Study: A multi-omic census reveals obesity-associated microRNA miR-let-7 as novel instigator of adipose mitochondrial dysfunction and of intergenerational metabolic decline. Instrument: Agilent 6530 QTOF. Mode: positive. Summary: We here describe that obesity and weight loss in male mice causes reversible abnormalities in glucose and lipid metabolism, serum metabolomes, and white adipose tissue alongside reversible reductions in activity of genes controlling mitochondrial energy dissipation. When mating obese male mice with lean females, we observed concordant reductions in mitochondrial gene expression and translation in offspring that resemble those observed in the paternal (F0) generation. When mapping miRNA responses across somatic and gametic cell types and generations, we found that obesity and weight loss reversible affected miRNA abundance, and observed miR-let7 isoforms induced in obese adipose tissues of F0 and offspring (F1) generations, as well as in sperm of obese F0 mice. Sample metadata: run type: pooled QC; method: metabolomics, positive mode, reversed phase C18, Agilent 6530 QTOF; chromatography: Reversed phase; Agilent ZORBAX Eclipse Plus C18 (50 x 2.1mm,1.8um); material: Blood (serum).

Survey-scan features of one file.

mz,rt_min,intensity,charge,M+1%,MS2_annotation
87.045,6.06,1.3e4,-,-,
222.170,6.06,8.3e3,-,-,
270.314,6.09,5.4e3,-,-,
155.107,6.09,4.1e3,-,-,
373.272,6.11,5.1e3,-,-,
426.322,6.11,4.2e3,-,-,
342.372,6.14,6.8e3,-,-,
276.159,6.15,3.1e3,-,-,
340.357,6.16,1.2e4,1,22,
272.186,6.16,3.4e3,-,-,
255.160,6.16,7.4e3,-,-,
304.300,6.17,1.3e4,1,21,
256.300,6.17,1.6e5,1,19,
158.154,6.20,5.8e4,1,12,
342.371,6.22,8.7e3,1,25,
244.134,6.22,2.0e4,1,16,
261.148,6.22,6.5e3,-,-,
188.070,6.22,4.3e3,-,-,
479.226,6.22,4.2e3,1,37,
340.358,6.24,1.3e4,1,27,
277.178,6.27,6.1e3,1,23,
279.157,6.27,3.3e3,-,-,
371.327,6.28,1.0e4,1,29,
393.308,6.28,8.3e3,1,31,
271.188,6.31,6.9e3,-,-,
249.205,6.31,5.8e3,-,-,
298.347,6.31,1.2e4,-,-,
309.132,6.31,5.1e3,1,18,
342.373,6.33,5.9e3,-,-,
345.227,6.34,3.7e3,-,-,
367.211,6.34,3.5e3,1,31,
380.256,6.35,2.1e4,1,26,
402.239,6.35,3.3e3,1,31,
423.236,6.35,8.3e3,1,28,
439.209,6.36,3.5e3,1,32,
261.149,6.36,1.2e4,1,22,
402.357,6.37,7.6e3,1,29,
177.055,6.38,6.3e4,1,12,C10H9O3+
223.097,6.38,4.9e4,-,-,
149.023,6.38,2.1e4,1,9,
311.186,6.38,6.6e3,-,-,
457.160,6.39,4.9e3,1,21,
284.331,6.43,1.3e4,1,22,
235.134,6.43,1.1e4,-,-,
217.122,6.43,7.9e3,-,-,
382.271,6.46,6.2e3,-,-,
495.126,6.47,1.1e4,1,29,
326.379,6.49,3.3e5,1,23,C22H48N+
485.190,6.52,1.5e4,1,28,
480.235,6.52,9.9e3,1,28,
501.164,6.52,9.1e3,1,29,
305.173,6.53,5.3e3,-,-,
360.339,6.53,5.0e3,1,30,
430.388,6.57,1.2e4,1,30,
494.324,6.57,1.1e4,1,30,
516.305,6.57,3.3e3,-,-,
209.190,6.59,7.6e3,1,18,
544.340,6.65,3.7e3,1,32,
480.234,6.65,1.4e4,1,30,
485.190,6.66,2.4e4,1,26,
520.340,6.66,1.1e4,1,32,
501.165,6.66,9.7e3,1,28,
337.235,6.67,2.6e4,1,24,
332.280,6.67,1.4e4,1,20,
191.179,6.67,7.5e3,1,15,
568.339,6.67,6.9e3,1,37,
353.213,6.67,6.6e3,-,-,
297.243,6.67,3.8e3,1,18,
170.097,6.69,3.4e3,-,-,
381.261,6.70,4.1e3,-,-,
376.305,6.70,3.9e3,-,-,
285.205,6.71,3.1e3,-,-,
544.339,6.72,2.5e4,1,30,
307.188,6.72,2.1e4,1,20,
566.321,6.72,7.5e3,1,37,
302.233,6.72,8.0e3,1,20,
121.051,6.73,1.1e5,-,-,
323.164,6.73,3.3e3,-,-,
520.340,6.73,6.2e4,1,29,LPC 18:2; C26H50NO7P [M+H]+
104.107,6.73,3.4e4,1,7,
542.322,6.73,2.0e4,1,29,
363.215,6.76,5.1e3,1,17,
209.154,6.79,5.8e3,-,-,
382.439,6.79,4.4e3,-,-,
60.045,6.83,4.7e3,-,-,
105.954,6.84,7.5e3,-,-,
200.202,6.86,9.3e3,-,-,
354.285,6.87,3.6e3,-,-,
293.175,6.87,3.0e3,-,-,
101.075,6.89,8.4e3,-,-,
327.078,6.89,4.6e3,-,-,
496.340,6.92,1.3e4,-,-,
146.980,6.93,2.6e4,-,-,
267.172,6.97,2.7e5,1,13,
211.109,6.97,5.4e4,1,9,
98.985,6.97,5.3e4,-,-,
155.047,6.97,2.2e4,-,-,
368.424,6.97,2.1e4,1,27,
452.519,6.97,3.5e3,-,-,
59.061,6.97,3.1e3,-,-,
